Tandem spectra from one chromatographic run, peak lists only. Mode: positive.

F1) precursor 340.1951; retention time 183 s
{"m_z": [185.0785,127.0068,125.9988,237.1263,186.0824,296.2034,187.0743,135.0563,122.0344,159.0587,202.0782,131.0607,136.0511,94.0350,178.0670,168.0595,149.0730], "intensity": [100,45,18,14,13,12,5,4,4,4,4,3,3,3,3,3,3]}

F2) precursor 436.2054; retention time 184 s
{"m_z": [162.0001,130.0246,161.0778,272.1182,159.0621,187.0958,290.1301,361.1710,143.0651,169.0829,186.1118,115.9898,143.9877,177.0121,129.0405,145.0376,84.0135,112.0123], "intensity": [100,51,37,35,31,28,28,27,24,21,20,19,18,18,14,14,9,8]}

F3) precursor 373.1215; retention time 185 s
{"m_z": [373.1218,149.0112,136.0367,224.0541,212.0527,105.0058,168.0597,167.0518,180.0596,371.1732,94.0351,239.0659,135.0323,135.0551,221.0550,185.0784,121.0255,121.0027], "intensity": [100,15,13,11,11,10,9,7,5,4,4,4,4,3,3,3,3,3]}

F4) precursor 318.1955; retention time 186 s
{"m_z": [300.1844,301.1877,318.1957,198.1094], "intensity": [100,20,11,3]}

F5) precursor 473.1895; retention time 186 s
{"m_z": [225.0856,324.1119,239.0900,473.1893,135.0309,350.1170,325.1154,356.1029,226.0896,201.1045,120.0544,94.0356,86.0661,240.0916,116.0445,185.1455,263.1247,195.0707], "intensity": [100,90,64,38,38,24,21,19,18,16,15,15,13,13,13,11,11,9]}

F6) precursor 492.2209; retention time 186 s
{"m_z": [328.1335,346.1459,360.1493,211.0682,310.1231,347.1519,342.1373,298.1216,329.1406,168.0589,207.0738,237.0723,238.0813,106.0375,474.2099,311.1274,205.0582,241.1058], "intensity": [100,71,69,67,62,55,54,49,44,40,35,34,30,30,28,28,26,26]}

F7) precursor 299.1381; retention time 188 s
{"m_z": [149.0726,135.0549,107.0576,94.0360,209.0996,178.0753,121.0748,131.0608,119.0585,145.0779,157.0786,159.0581,177.0698,125.0342,161.0751,133.0757,147.0941,180.0630], "intensity": [100,88,71,64,58,58,53,52,48,47,45,45,45,44,44,44,44,44]}

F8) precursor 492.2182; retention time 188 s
{"m_z": [326.1193,490.2455,225.0864,372.1644,472.1934,120.0563,86.0658,328.1330,343.1434,185.0776,239.0910,106.0374,135.0292,116.0439,237.0921,372.1264,346.1523,277.0934], "intensity": [100,90,89,60,59,56,54,51,47,46,46,46,44,42,41,41,41,40]}

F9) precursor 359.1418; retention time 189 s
{"m_z": [135.0307,89.0083,359.1421,125.0343,136.0339,211.9935,107.0214,327.0644,344.2128,357.1269,196.9817,121.0265,93.0281], "intensity": [100,40,27,10,8,7,6,5,5,5,4,3,3]}

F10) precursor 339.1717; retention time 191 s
{"m_z": [135.0308,89.0083,339.1712,125.0344,136.0333,218.0765,337.1525,121.0257,95.0190,93.0282,107.0215,94.0351,120.0540,278.1183,119.0338], "intensity": [100,39,28,9,9,7,6,6,6,5,5,4,3,3,3]}

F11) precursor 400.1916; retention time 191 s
{"m_z": [211.9942,308.0696,283.0717,325.0957,254.1144,386.2243,222.0872,310.0672,136.0512,196.9830,213.9918,135.0549,398.2237,116.0435,223.0912,109.0378,266.1003,225.0773], "intensity": [100,70,68,58,43,37,32,29,25,25,22,22,21,19,19,19,18,18]}

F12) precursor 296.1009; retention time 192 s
{"m_z": [264.0732,163.0173,229.0335,178.0297,265.0764,218.0644,246.0610,230.0368,201.0362,164.0195,203.0520,179.0143,84.0134,173.0394], "intensity": [100,62,55,18,14,12,8,8,7,6,5,4,4,3]}

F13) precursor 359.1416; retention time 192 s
{"m_z": [135.0309,89.0084,359.1413,137.0352,195.0743,125.0342,136.0339,107.0213,95.0197,105.0068,121.0276,357.1264,165.0708,344.1770,149.0756,121.0748,121.0457,135.0554], "intensity": [100,38,25,17,11,11,9,7,7,5,5,5,4,4,4,3,3,3]}

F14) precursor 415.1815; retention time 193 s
{"m_z": [266.1027,225.0858,239.0897,135.0308,159.0694,415.1813,292.1076,267.1055,298.0943,328.1352,258.1463,198.1299,94.0352,170.0400,293.1136,187.0674,226.0884,130.0403], "intensity": [100,47,41,22,22,21,20,17,16,16,15,13,12,10,10,9,9,8]}

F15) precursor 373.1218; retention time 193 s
{"m_z": [135.0306,149.0116,89.0083,373.1215,121.0026,125.0340,107.0216,121.0258,136.0339,139.0145,150.0141,93.0278,224.0780,341.0801,278.0454,105.0062,95.0195,90.0118], "intensity": [100,53,37,27,13,9,8,8,8,7,6,6,4,4,4,4,4,4]}

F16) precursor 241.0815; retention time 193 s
{"m_z": [120.0181,92.0197,105.0056,223.0701,241.0816,65.0049,77.0066,136.0384,121.0244,95.0201,195.0730,106.0098,93.0248,135.0304,117.0182,122.0335,224.0730,163.0286], "intensity": [100,87,74,31,26,22,16,13,13,9,8,7,6,5,4,4,4,4]}

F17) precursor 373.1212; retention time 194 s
{"m_z": [135.0306,149.0113,89.0083,373.1213,121.0027,136.0337,125.0341,107.0211,121.0259,139.0148,93.0275,150.0143,224.0774,278.0452,135.0090,90.0116,95.0198,341.0803], "intensity": [100,54,39,22,12,9,8,7,7,6,5,4,4,4,4,4,3,3]}

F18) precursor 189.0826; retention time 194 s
{"m_z": [159.0696,104.0209,77.0069,118.0381,91.0245,117.0303,105.0166,189.0828,95.0199,145.0519,160.0729,106.0371,171.0703,132.0563,89.0089,172.0784,119.0347,115.0280], "intensity": [100,90,42,27,24,22,22,20,18,17,17,15,14,12,10,9,8,7]}

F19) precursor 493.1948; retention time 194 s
{"m_z": [493.1958,135.0302,241.0821,373.1460,374.1521,225.0853,491.2253,89.0078,491.2578,221.0537,328.1255,121.0489,120.0175,223.0694,136.0341,210.0751,490.2746,121.0258], "intensity": [100,75,66,28,26,23,20,20,18,16,14,12,11,10,10,10,9,9]}

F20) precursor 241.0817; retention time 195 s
{"m_z": [120.0181,92.0200,105.0056,223.0695,65.0047,241.0818,77.0065,136.0386,121.0235,95.0195,195.0728,93.0255,106.0095,117.0181,163.0283,135.0307,122.0330,110.0326], "intensity": [100,87,80,26,22,22,16,14,13,10,9,8,7,7,5,5,5,4]}

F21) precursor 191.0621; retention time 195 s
{"m_z": [104.0210,77.0065,105.0193,145.0527,95.0200,106.0370,105.0414,96.0154,91.0231,130.0144,122.0579,117.0428,78.0030,115.0271,128.0352,146.0586,135.0201,107.0573], "intensity": [100,30,14,14,11,10,6,5,5,4,4,4,4,3,3,3,3,3]}

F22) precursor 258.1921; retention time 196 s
{"m_z": [88.0087,98.0674,116.0804,144.0783,212.1831,205.1045,177.1061,168.0597,145.0765,195.1199,121.0655,119.0603,157.0804,91.0239,143.0614,81.0387,95.0566,159.0941], "intensity": [100,16,13,10,9,8,5,5,4,4,4,4,4,4,4,3,3,3]}

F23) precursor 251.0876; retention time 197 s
{"m_z": [94.0356,135.0307,122.0336,89.0082,106.0369,123.0417,104.0209,77.0067,203.0632,105.0169,95.0202,143.0366,91.0240,95.0389,145.0770,105.0409,107.0211,125.0344], "intensity": [100,54,44,35,32,29,29,14,13,11,9,9,8,7,7,6,6,5]}

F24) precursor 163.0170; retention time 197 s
{"m_z": [135.0198,107.0210,105.0164,77.0063,163.0173,79.0225,95.0194,91.0241,120.0185,103.0251,108.0258,115.0269,105.0422,136.0232,89.0102,94.0119,121.0257,106.0225], "intensity": [100,70,57,55,52,30,20,19,16,14,12,11,11,7,6,6,6,6]}

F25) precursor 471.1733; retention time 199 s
{"m_z": [223.0698,324.1116,135.0305,237.0742,471.1734,350.1163,325.1161,224.0725,168.0598,356.1032,89.0089,196.0569,236.0671,255.0622,469.2730,351.1205,167.0518,195.0733], "intensity": [100,94,60,53,39,24,22,20,18,17,15,14,14,13,13,12,11,10]}

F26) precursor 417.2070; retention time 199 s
{"m_z": [417.2085,260.1131,358.1566,312.1497,415.2142,225.0847,109.0378,133.0769,266.1031,165.0699,242.1024,359.1605,197.0764,94.0352,135.0554,149.0746,415.2520,121.0740], "intensity": [100,23,21,19,12,11,10,10,10,10,10,10,10,9,9,9,8,8]}

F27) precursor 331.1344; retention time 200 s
{"m_z": [211.0817,105.0055,194.0776,331.1346,210.0744,180.0608,209.0899,212.0857,182.0762,192.0620,195.0791,193.0672,313.1232,181.0668,267.1600,106.0081,183.0811,107.0213], "intensity": [100,65,37,34,25,20,18,17,14,10,8,7,7,6,5,5,4,4]}

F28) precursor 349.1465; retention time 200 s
{"m_z": [168.0596,180.0608,210.0737,169.0635,105.0056,181.0656,170.0749,209.0900,167.0529,331.1345,182.0754,192.0624,198.0730,211.0606,228.0858,229.0937], "intensity": [100,48,16,14,11,10,9,5,5,4,4,4,4,4,4,3]}

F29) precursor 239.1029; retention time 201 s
{"m_z": [106.0372,239.1032,135.0542,104.0210,89.0082,135.0306,121.0506,77.0071,165.0495,107.0400,205.1524,105.0268,79.0227,119.0590,154.1000,134.0356,118.0259,207.0751], "intensity": [100,37,31,26,18,15,11,10,9,9,8,8,8,8,7,7,7,6]}

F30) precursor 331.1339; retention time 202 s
{"m_z": [329.1378,105.0055,210.0739,192.0618,209.0897,196.0578,211.0785,195.0728,328.1351,313.1223,193.0674,299.1264,331.1346,180.0609,106.0088,106.0372,194.0715,226.0927], "intensity": [100,62,50,38,27,19,13,11,11,11,10,8,8,7,4,4,4,4]}

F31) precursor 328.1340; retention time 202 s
{"m_z": [328.1348,195.0729,298.1226,210.0740,105.0057,192.0623,207.0737,196.0754,209.0895,299.1251,104.0213,193.0697,267.0992,92.0199,180.0610,208.0793,225.0861,313.1234], "intensity": [100,15,9,6,5,4,3,2,2,2,2,2,2,1,1,1,1,1]}

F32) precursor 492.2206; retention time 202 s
{"m_z": [210.0743,225.0861,207.0737,94.0358,346.1462,195.0731,316.1331,307.1447,315.1259,211.0762,116.0432,298.1228,490.2765,137.0461,104.0207,122.0335,353.1514,448.3520], "intensity": [100,30,29,27,24,23,23,22,20,18,14,13,13,12,11,11,10,9]}

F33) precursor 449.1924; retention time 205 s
{"m_z": [328.1346,329.1382,94.0356,122.0340,195.0732,419.1801,449.1956,298.1230,330.1411,431.1809], "intensity": [100,27,11,5,5,5,4,4,3,3]}

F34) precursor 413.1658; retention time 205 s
{"m_z": [223.0700,266.1024,237.0740,135.0305,328.1811,413.1676,196.0565,236.0661,267.1048,292.1071,89.0081,167.0518,224.0736,330.1951,298.0954,168.0589,195.0737,293.1131], "intensity": [100,98,57,54,34,21,21,20,19,19,15,15,15,14,13,13,12,12]}

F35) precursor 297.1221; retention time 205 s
{"m_z": [135.0544,238.0816,134.0466,183.0716,210.0845,177.0696,239.0882,211.0695,136.0573,119.0334,295.1332,120.0179,187.0679,92.0208,122.0342,105.0298,178.0750,117.0186], "intensity": [100,25,18,15,15,14,9,8,8,6,5,5,5,4,4,4,4,4]}

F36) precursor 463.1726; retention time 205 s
{"m_z": [342.1147,343.1183,94.0356,122.0340,463.1768,433.1595,224.0784,135.0301,121.0272,445.1601,344.1190,327.1245], "intensity": [100,28,14,7,6,5,4,4,4,4,3,3]}

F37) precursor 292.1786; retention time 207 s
{"m_z": [132.0559,130.0397,133.0586,290.2361,178.0663,105.0415,177.0333,150.0683,120.0550,290.2005], "intensity": [100,11,11,7,7,6,6,5,5,3]}

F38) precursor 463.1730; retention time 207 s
{"m_z": [342.1152,343.1170,94.0352,461.2605,420.2788,461.2132,258.0968,135.0317,122.0348,104.0785,460.2574,110.0439,209.0923,185.0769,156.0544,433.1599,109.0732,421.2796], "intensity": [100,26,15,14,14,11,11,9,9,9,8,8,7,7,6,5,5,5]}

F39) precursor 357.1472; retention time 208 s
{"m_z": [94.0356,123.0419,122.0343,203.0635,135.0313,89.0079,106.0365,137.0464,104.0215,161.0490,77.0063,124.0461,221.0748,95.0392,95.0200,191.0620,105.0170,239.0668], "intensity": [100,83,66,33,30,24,24,14,13,12,10,10,9,8,8,7,6,5]}

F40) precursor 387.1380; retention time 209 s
{"m_z": [387.1379,356.1151,163.0282,167.0522,357.1203,238.0714,226.0706,135.0204,102.9905,133.0748,109.0370,183.0829,121.0747,135.0559,137.0722,159.0950,241.1436,209.0961], "intensity": [100,37,17,11,10,8,7,7,5,5,4,4,4,4,4,4,4,4]}

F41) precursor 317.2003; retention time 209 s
{"m_z": [317.1997,175.0925,232.0954,149.0730,271.1920,315.1921,300.1594,145.0775,131.0606,107.0576,105.0423,161.0738,121.0740,147.0571,143.0627,147.0935,119.0586,197.1150], "intensity": [100,36,32,29,28,27,25,25,23,22,21,20,19,19,19,19,18,17]}

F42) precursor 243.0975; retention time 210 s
{"m_z": [89.0085,135.0308,213.0848,77.0067,90.0127,105.0170,243.0974,183.0718,95.0200,181.0558,195.0731,107.0216,211.0684,136.0335,225.0878,214.0872,122.0339,182.0629], "intensity": [100,43,29,14,11,10,10,9,6,6,6,5,4,4,3,3,3,3]}

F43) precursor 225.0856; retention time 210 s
{"m_z": [105.0061,104.0212,77.0065,207.0735,95.0197,225.0849,106.0088,147.0317,208.0762,106.0370,78.0039,96.0156], "intensity": [100,67,32,30,14,10,9,8,5,4,3,3]}

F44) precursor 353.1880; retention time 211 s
{"m_z": [135.0307,89.0084,353.1892,136.0341,125.0340,107.0212,121.0260,351.1682,292.0979,133.0759,93.0286,95.0199,269.1755,145.0779,315.1858,90.0122], "intensity": [100,39,28,9,9,8,6,5,4,4,4,4,4,4,3,3]}

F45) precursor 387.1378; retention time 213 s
{"m_z": [135.0296,163.0285,89.0085,387.1379,102.9897,136.0327,125.0343,153.0323,107.0212,164.0317,121.0262,149.0242,119.9945,93.0279,90.0120], "intensity": [100,74,37,20,17,9,8,8,8,8,6,5,5,4,3]}

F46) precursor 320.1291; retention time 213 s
{"m_z": [184.0560,156.0586,320.1289,186.0712,185.0617,168.0475,300.1840,169.0545,157.0619,290.1165,135.0309,167.0391,155.0506,180.0475,272.1055,94.0359,318.1961,301.1880], "intensity": [100,72,55,27,24,20,18,16,9,7,7,7,7,6,6,6,5,5]}

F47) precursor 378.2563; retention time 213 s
{"m_z": [378.2576,292.2158,347.1522,376.1836,274.2037,330.1250,185.0797,293.2193,262.1090,161.0739,348.1529,95.0566,159.0945,160.0920,187.0908,133.0767,376.2431,231.0497], "intensity": [100,80,70,41,35,33,24,19,19,18,17,16,13,13,12,12,12,12]}

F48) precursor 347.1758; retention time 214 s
{"m_z": [241.1059,196.9817,242.1086,240.0956,345.1617,224.0781,314.0318,198.9794,201.0729,212.9776,213.0836,316.0275,347.1740,159.0589,225.0836,227.0909,197.0768,197.9846], "intensity": [100,34,20,16,15,14,12,11,9,7,5,4,4,4,4,3,3,3]}

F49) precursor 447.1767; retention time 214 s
{"m_z": [224.0780,327.1263,121.0261,328.1326,447.1776,93.0276,225.0818,419.1813,326.1194,122.0299,194.0651,104.0214,238.1062,329.1364,66.0129,420.1841,222.0626,120.0180], "intensity": [100,91,80,42,31,28,19,19,18,8,8,8,8,7,6,6,6,6]}

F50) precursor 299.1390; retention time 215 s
{"m_z": [193.1026,145.0771,285.1493,133.0758,119.0587,94.0356,161.0739,131.0612,135.0561,151.0892,157.0517,159.0939,157.0787,169.0796,107.0583,175.0897,235.0895,109.0370], "intensity": [100,82,74,71,69,67,55,52,50,46,46,46,45,42,42,41,41,41]}

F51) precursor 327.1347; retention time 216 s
{"m_z": [94.0356,119.0340,206.0744,121.0497,118.0261,160.0640,210.0843,122.0341,120.0407,212.1010,211.0942,159.0573,77.0063,92.0202,224.1012,93.0278,105.0168,131.0352], "intensity": [100,54,29,29,23,21,20,16,15,15,14,12,11,10,10,10,9,9]}

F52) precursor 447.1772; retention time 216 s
{"m_z": [326.1186,327.1250,224.0785,121.0264,328.1333,94.0354,93.0279,447.1801,122.0331,225.0843,345.1592,419.1808,360.1880,195.0728,104.0212,429.1660,445.2617,301.1226], "intensity": [100,56,53,42,40,20,17,16,14,13,11,11,10,8,7,7,7,7]}

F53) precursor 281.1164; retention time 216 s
{"m_z": [281.1158,221.0905,233.0916,251.1031,130.0401,222.0938,206.0782,232.0843,234.0952,118.0378,160.0546,245.0925,252.1052,117.0313,105.0418,91.0245,104.0216,103.0266], "intensity": [100,81,61,52,21,16,16,14,12,12,10,8,8,8,8,7,7,7]}

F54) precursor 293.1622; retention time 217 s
{"m_z": [249.1584,250.1644,248.1498,274.2032,234.1335,147.0942,207.1097,119.0594,208.1154,293.1598,133.0776,95.0558,251.1680,207.1676,145.0776,93.0402,195.1069,157.0787], "intensity": [100,65,28,22,20,19,17,14,14,12,12,11,10,10,9,8,8,8]}

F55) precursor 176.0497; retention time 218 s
{"m_z": [116.0230,144.0211,117.0307,89.0082,118.0336,91.0245,145.0240,105.0415,134.0353,90.0151,119.0584,131.0589,162.0337,115.0278,132.0549,93.0411,81.0387,121.0369], "intensity": [100,84,80,27,8,8,8,8,7,7,7,6,5,4,4,4,4,3]}

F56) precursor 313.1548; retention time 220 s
{"m_z": [109.0372,136.0514,135.0544,120.0181,121.0263,223.0939,222.0860,134.0468,178.0772,224.0984,281.1259,106.0374,119.0333,163.0648,104.0217,196.9822,110.0405,284.0191], "intensity": [100,57,34,29,28,25,24,23,17,12,11,11,11,10,9,9,9,9]}

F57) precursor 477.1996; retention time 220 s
{"m_z": [328.1221,354.1264,329.1248,360.1133,477.2000,355.1307,361.1172], "intensity": [100,36,25,21,15,11,5]}

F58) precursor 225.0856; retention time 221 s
{"m_z": [195.0729,196.0759,194.0651,207.0735,225.0860,168.0590,167.0521,92.0196,192.0487,180.0604,105.0064,178.0467,206.0659], "intensity": [100,15,12,11,11,10,7,5,4,4,3,3,3]}

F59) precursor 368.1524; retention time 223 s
{"m_z": [239.1028,135.0431,106.0371,209.0903,240.1060,136.0498,107.0214,134.0354,117.0306,212.0899,210.0931,123.0424,221.0909,121.0388,118.0385], "intensity": [100,69,31,26,18,16,15,13,5,5,5,4,4,4,3]}

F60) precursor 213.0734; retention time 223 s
{"m_z": [105.0058,135.0207,89.0086,155.0631,77.0063,95.0197,167.0632,152.0393,153.0479,165.0480,106.0097,166.0535,141.0455,115.0260,156.0649,129.0427,111.0158,91.0250], "intensity": [100,75,39,38,36,25,17,16,16,15,14,13,11,11,9,9,8,8]}

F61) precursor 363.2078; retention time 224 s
{"m_z": [259.1176,199.1023,133.0762,135.0554,363.2060,131.0602,107.0576,135.0920,306.1129,123.0512,289.1681,214.1303,159.0585,161.0745,106.0380,149.0722,105.0425,159.0943], "intensity": [100,85,79,72,72,67,64,62,61,60,60,58,56,55,55,54,54,53]}

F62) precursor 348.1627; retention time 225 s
{"m_z": [244.1053,105.0059,225.0840,199.1032,168.0598,243.0974,348.1650,159.0951,145.0772,200.1128,133.0769,149.0733,163.0548,331.1805,245.1077,208.0577,109.0731,121.0747], "intensity": [100,71,68,47,39,38,35,33,32,31,26,25,24,23,22,22,21,21]}

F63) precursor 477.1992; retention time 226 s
{"m_z": [225.0859,239.0900,328.1222,477.1999,135.0308,226.0891,240.0931,354.1264,329.1250,94.0357,257.0782,360.1137,195.0727,355.1319,168.0594,89.0085,198.0729,238.0820], "intensity": [100,72,47,30,25,17,14,12,12,11,9,8,7,6,6,6,5,4]}

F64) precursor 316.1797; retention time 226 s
{"m_z": [316.1803,284.0193,196.9814,214.1055,238.0115,198.9787,286.0169,200.0889,270.1730,212.9775,215.1120,211.0943,301.1563,285.0224,297.1728,197.9862,240.0093,298.1716], "intensity": [100,13,12,7,4,4,4,3,3,2,2,2,2,2,2,1,1,1]}

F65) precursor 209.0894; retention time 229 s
{"m_z": [106.0372,209.0892,104.0212,77.0065,105.0202,95.0197,78.0141,79.0224,107.0404,165.0491], "intensity": [100,35,22,20,13,10,9,8,8,4]}

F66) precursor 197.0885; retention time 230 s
{"m_z": [167.0640,165.0483,178.0573,152.0395,141.0461,179.0639,166.0557,91.0244,153.0458,154.0544,168.0684,128.0367,142.0499,180.0702,155.0604,129.0438,93.0282,92.0226], "intensity": [100,68,63,60,42,38,32,31,22,17,16,13,8,8,6,6,6,6]}

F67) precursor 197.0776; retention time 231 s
{"m_z": [167.0644,165.0487,178.0576,152.0394,141.0461,91.0244,166.0555,179.0648,153.0464,154.0552,168.0690,128.0369,115.0271,129.0441,142.0508,197.0786,155.0618,180.0688], "intensity": [100,82,73,72,49,44,39,33,29,20,16,14,8,8,7,6,6,5]}

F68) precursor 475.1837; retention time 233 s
{"m_z": [328.1223,354.1262,329.1247,360.1136,475.1836,355.1308,361.1172,329.2008,225.0857,330.1269], "intensity": [100,31,23,20,13,11,5,5,4,3]}

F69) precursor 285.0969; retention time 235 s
{"m_z": [131.0613,105.0418,145.0777,107.0583,147.0935,145.0410,133.0765,183.0963,95.0560,157.0783,143.0608,258.1452,147.0561,167.0114,135.0551,169.0777,91.0253,197.0784], "intensity": [100,96,89,85,85,81,75,73,72,72,64,63,62,57,55,53,52,51]}

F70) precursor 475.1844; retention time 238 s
{"m_z": [223.0703,237.0742,328.1222,135.0309,475.1839,224.0736,196.0577,329.1253,236.0669,354.1260,168.0598,89.0084,238.0774,167.0518,360.1138,255.0622,195.0729,121.0262], "intensity": [100,45,43,43,25,18,12,12,11,11,11,11,8,8,8,8,8,6]}

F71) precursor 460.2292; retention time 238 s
{"m_z": [246.0973,342.1967,132.0769,247.0998,460.2357,228.0851,133.0771,137.0350,133.0404,86.0653,135.0441,258.0974,173.0746,457.2991,313.1692,121.0755,457.2169,458.2954], "intensity": [100,36,24,23,21,20,20,20,19,19,19,19,19,17,17,17,16,15]}

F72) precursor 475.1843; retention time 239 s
{"m_z": [223.0703,237.0737,328.1212,135.0307,475.1834,224.0741,89.0084,236.0666,354.1272,473.3897,329.1245,168.0589,196.0575,195.0743,255.0633,167.0520,238.0780,355.1284], "intensity": [100,44,44,43,22,17,14,14,13,13,12,11,11,9,9,9,8,7]}

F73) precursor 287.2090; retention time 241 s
{"m_z": [133.0762,155.0635,131.0612,119.0593,121.0752,145.0780,95.0571,159.0945,159.0668,107.0581,171.0673,105.0408,109.0731,173.0765,117.0421,143.0616,173.1118,149.0734], "intensity": [100,92,85,83,82,79,77,74,70,66,66,59,57,56,54,54,52,52]}

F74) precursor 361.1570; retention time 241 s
{"m_z": [239.0892,302.2359,359.2055,191.1595,95.0564,107.0583,133.0766,234.2072,195.0734,91.0242,299.1514,159.0950,145.0780,223.0704,131.0609,171.0955,135.0570,344.2570], "intensity": [100,92,80,76,74,68,66,66,64,63,63,62,57,52,51,50,49,48]}

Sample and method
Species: Agaricus albolutescens
Instrument: impact HD
Study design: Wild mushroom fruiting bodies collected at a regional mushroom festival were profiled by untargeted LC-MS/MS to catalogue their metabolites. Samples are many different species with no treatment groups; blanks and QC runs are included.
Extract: methanol
Material: mushroom fruiting body tissue
Setting: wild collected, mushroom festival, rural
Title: Mount Pisgah Mushrooms 2019 Samples
Keywords: Mushrooms, Mount Pisgah
Repository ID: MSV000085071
